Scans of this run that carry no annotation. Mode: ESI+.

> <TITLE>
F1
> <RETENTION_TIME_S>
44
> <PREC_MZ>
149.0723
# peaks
> 77.040 10,
> 95.049 17,
> 103.089 12,
> 105.034 100,
> 106.039 10,
> 114.041 13,
> 117.038 14,
> 120.023 7,
> 131.053 18,
> 131.089 10,
> 132.005 12,
> 134.095 10
$$$$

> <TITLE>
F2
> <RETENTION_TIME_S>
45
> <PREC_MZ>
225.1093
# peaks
> 97.069 9,
> 105.033 9,
> 121.029 8,
> 124.074 11,
> 126.053 10,
> 133.083 15,
> 133.102 11,
> 150.009 12,
> 178.050 9,
> 179.972 13,
> 181.031 9,
> 206.084 18,
> 207.069 8,
> 225.109 100
$$$$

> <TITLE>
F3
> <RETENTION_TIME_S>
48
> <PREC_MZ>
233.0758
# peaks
> 99.039 5,
> 99.079 7,
> 146.095 5,
> 148.993 6,
> 165.009 6,
> 185.970 6,
> 186.085 5,
> 186.108 5,
> 189.060 6,
> 197.007 5,
> 207.066 8,
> 209.059 15,
> 218.068 17,
> 233.078 100
$$$$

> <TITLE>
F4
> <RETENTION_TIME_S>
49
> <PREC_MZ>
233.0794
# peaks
> 81.066 6,
> 105.029 7,
> 129.139 6,
> 144.069 6,
> 161.068 14,
> 172.135 13,
> 177.020 8,
> 177.091 6,
> 189.041 8,
> 197.009 7,
> 209.066 11,
> 215.023 6,
> 231.090 6,
> 233.077 100
$$$$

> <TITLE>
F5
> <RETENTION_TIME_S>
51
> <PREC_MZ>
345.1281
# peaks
> 105.034 19,
> 134.064 5,
> 156.987 5,
> 157.089 7,
> 159.072 5,
> 162.986 6,
> 163.040 8,
> 163.074 100,
> 164.080 23,
> 209.111 5,
> 257.042 6,
> 296.969 5,
> 325.039 7,
> 345.131 16
$$$$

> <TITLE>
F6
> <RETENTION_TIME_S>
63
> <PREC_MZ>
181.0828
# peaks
> 115.988 7,
> 118.972 8,
> 131.972 8,
> 136.049 8,
> 137.057 12,
> 141.960 7,
> 144.061 11,
> 165.048 10,
> 175.037 9,
> 181.085 100
$$$$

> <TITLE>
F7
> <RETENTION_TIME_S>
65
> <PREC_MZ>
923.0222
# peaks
> 229.918 7,
> 245.933 8,
> 247.932 15,
> 319.933 8,
> 321.929 17,
> 339.936 6,
> 453.947 7,
> 565.959 16,
> 657.963 7,
> 677.977 38,
> 678.971 8,
> 789.992 56,
> 790.997 9,
> 923.014 100
$$$$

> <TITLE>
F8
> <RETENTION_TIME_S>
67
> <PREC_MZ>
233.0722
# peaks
> 105.033 100,
> 120.081 28,
> 145.103 28,
> 146.135 39,
> 171.135 24,
> 185.117 33,
> 187.089 33,
> 189.103 25,
> 191.075 37,
> 192.097 31,
> 193.042 48,
> 197.008 25,
> 215.020 24,
> 215.107 30
$$$$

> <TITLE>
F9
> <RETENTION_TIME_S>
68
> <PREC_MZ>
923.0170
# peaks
> 175.986 6,
> 247.931 13,
> 250.912 7,
> 319.933 7,
> 321.929 11,
> 433.944 7,
> 453.949 8,
> 545.949 6,
> 565.965 18,
> 677.978 40,
> 678.975 7,
> 789.988 52,
> 790.992 10,
> 923.015 100
$$$$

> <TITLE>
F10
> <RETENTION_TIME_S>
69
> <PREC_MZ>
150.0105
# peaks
> 88.015 38,
> 105.034 100,
> 106.039 12,
> 122.015 18,
> 123.046 14,
> 135.106 32,
> 140.907 23,
> 150.014 47
$$$$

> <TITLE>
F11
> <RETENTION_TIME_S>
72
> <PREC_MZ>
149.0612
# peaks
> 77.026 4,
> 105.034 18,
> 106.035 3,
> 116.989 3,
> 122.020 3,
> 125.030 3,
> 129.036 3,
> 130.965 2,
> 132.000 3,
> 149.059 100
$$$$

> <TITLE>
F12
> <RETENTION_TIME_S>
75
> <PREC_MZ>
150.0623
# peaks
> 95.052 17,
> 105.033 100,
> 131.896 11,
> 132.004 12,
> 133.001 14,
> 135.052 14,
> 135.104 21,
> 150.062 98
$$$$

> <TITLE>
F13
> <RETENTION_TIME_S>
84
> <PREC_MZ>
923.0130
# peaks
> 229.922 7,
> 245.939 8,
> 247.931 11,
> 250.914 7,
> 319.932 8,
> 321.930 20,
> 453.948 10,
> 545.956 7,
> 565.961 19,
> 677.977 41,
> 678.977 7,
> 789.990 59,
> 790.987 11,
> 923.013 100
$$$$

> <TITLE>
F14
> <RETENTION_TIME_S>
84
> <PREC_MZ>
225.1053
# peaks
> 93.036 38,
> 115.079 79,
> 121.106 38,
> 154.948 62,
> 159.969 74,
> 161.906 40,
> 161.969 90,
> 170.001 100,
> 179.115 45,
> 195.968 55,
> 215.029 57,
> 219.052 52
$$$$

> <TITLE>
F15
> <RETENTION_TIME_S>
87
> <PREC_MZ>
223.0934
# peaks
> 87.044 10,
> 121.100 9,
> 148.997 7,
> 163.045 10,
> 177.102 8,
> 183.103 8,
> 186.135 8,
> 188.127 11,
> 198.139 10,
> 205.086 8,
> 205.117 8,
> 212.149 8,
> 215.053 8,
> 223.096 100
$$$$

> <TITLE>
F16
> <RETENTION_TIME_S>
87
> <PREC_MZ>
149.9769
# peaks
> 77.037 11,
> 105.036 26,
> 106.010 9,
> 106.036 7,
> 109.062 8,
> 113.940 11,
> 121.080 10,
> 122.012 10,
> 122.059 10,
> 124.050 11,
> 132.003 18,
> 139.058 13,
> 140.031 15,
> 149.979 100
$$$$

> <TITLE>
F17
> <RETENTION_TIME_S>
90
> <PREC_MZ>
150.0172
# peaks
> 90.048 12,
> 105.036 100,
> 107.084 10,
> 113.022 10,
> 123.081 14,
> 132.003 15,
> 132.095 18,
> 135.097 29,
> 147.047 18,
> 150.015 69
$$$$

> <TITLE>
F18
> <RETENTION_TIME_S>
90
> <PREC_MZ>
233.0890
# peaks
> 95.051 77,
> 125.098 40,
> 140.920 88,
> 150.933 62,
> 184.027 52,
> 186.093 70,
> 186.931 47,
> 197.012 100,
> 213.073 62,
> 215.020 70,
> 216.020 47,
> 227.963 60
$$$$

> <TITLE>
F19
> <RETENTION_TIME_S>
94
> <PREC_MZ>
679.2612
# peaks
> 139.040 10,
> 163.042 8,
> 337.104 45,
> 338.111 10,
> 365.137 100,
> 366.135 36,
> 367.152 7,
> 371.209 6,
> 493.719 6,
> 504.428 5,
> 543.103 6,
> 597.932 6,
> 604.998 5,
> 633.196 7
$$$$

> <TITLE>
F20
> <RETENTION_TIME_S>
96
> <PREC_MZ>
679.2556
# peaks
> 122.071 7,
> 291.089 9,
> 337.055 10,
> 337.106 80,
> 338.110 9,
> 339.107 5,
> 365.085 5,
> 365.136 100,
> 366.138 27,
> 403.416 4,
> 443.990 6,
> 456.055 5,
> 521.067 4,
> 677.204 5
$$$$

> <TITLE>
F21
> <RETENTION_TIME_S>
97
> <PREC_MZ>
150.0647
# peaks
> 90.991 12,
> 95.044 9,
> 105.009 10,
> 105.033 51,
> 128.016 12,
> 132.006 15,
> 135.108 19,
> 139.061 16,
> 150.061 100
$$$$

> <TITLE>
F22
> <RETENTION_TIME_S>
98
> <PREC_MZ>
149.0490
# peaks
> 104.011 20,
> 105.035 100,
> 106.041 12,
> 130.008 16,
> 143.104 9
$$$$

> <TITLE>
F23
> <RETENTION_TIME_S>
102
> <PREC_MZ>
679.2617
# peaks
> 191.910 6,
> 278.049 6,
> 281.116 6,
> 323.040 5,
> 337.102 76,
> 337.236 6,
> 338.107 7,
> 365.054 5,
> 365.136 100,
> 366.067 5,
> 366.140 23,
> 459.015 7,
> 559.840 5,
> 583.082 6
$$$$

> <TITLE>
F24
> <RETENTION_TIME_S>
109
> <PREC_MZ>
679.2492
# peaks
> 225.079 6,
> 330.028 7,
> 337.061 9,
> 337.107 73,
> 338.108 12,
> 345.028 5,
> 365.137 100,
> 366.137 22,
> 368.706 6,
> 391.097 5,
> 421.165 6,
> 443.673 5,
> 562.135 5,
> 666.221 5
$$$$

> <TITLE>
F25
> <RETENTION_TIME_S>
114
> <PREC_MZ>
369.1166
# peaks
> 98.056 8,
> 105.042 7,
> 135.079 7,
> 152.069 7,
> 167.032 11,
> 189.069 8,
> 200.029 9,
> 233.147 9,
> 239.074 8,
> 265.120 9,
> 324.197 8,
> 351.057 8,
> 366.124 8,
> 369.112 100
$$$$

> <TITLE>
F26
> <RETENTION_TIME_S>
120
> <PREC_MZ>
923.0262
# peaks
> 247.933 21,
> 250.913 12,
> 299.928 6,
> 319.934 11,
> 321.930 24,
> 453.947 16,
> 545.958 14,
> 565.962 26,
> 657.964 7,
> 677.975 45,
> 678.982 9,
> 789.990 73,
> 790.982 13,
> 923.014 100
$$$$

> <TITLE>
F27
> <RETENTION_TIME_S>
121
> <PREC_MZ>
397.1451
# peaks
> 160.986 10,
> 167.069 20,
> 191.003 10,
> 199.074 12,
> 215.024 10,
> 219.061 19,
> 220.068 11,
> 234.080 12,
> 236.101 12,
> 268.257 15,
> 338.103 12,
> 339.098 10,
> 356.180 10,
> 397.143 100
$$$$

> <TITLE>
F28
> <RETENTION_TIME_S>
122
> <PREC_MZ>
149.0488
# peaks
> 105.034 100,
> 105.067 10,
> 106.033 11,
> 122.015 11,
> 127.048 15,
> 131.084 11,
> 135.105 51
$$$$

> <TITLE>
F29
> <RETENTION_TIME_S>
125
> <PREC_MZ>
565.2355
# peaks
> 115.087 3,
> 249.115 4,
> 251.023 4,
> 251.126 100,
> 252.127 14,
> 284.168 3,
> 322.089 4,
> 337.110 12,
> 338.089 4,
> 344.150 3,
> 365.148 3,
> 517.113 4,
> 548.164 3,
> 563.122 4
$$$$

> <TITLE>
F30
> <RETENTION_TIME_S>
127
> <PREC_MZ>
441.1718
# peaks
> 195.851 9,
> 209.087 10,
> 223.137 9,
> 225.109 8,
> 270.142 14,
> 285.105 13,
> 315.127 12,
> 337.100 9,
> 399.066 12,
> 403.074 9,
> 404.228 11,
> 416.139 10,
> 423.179 10,
> 441.175 100
$$$$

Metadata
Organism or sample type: Homo sapiens
Mass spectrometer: maXis
Material: feces
Project: Danone fermentation study
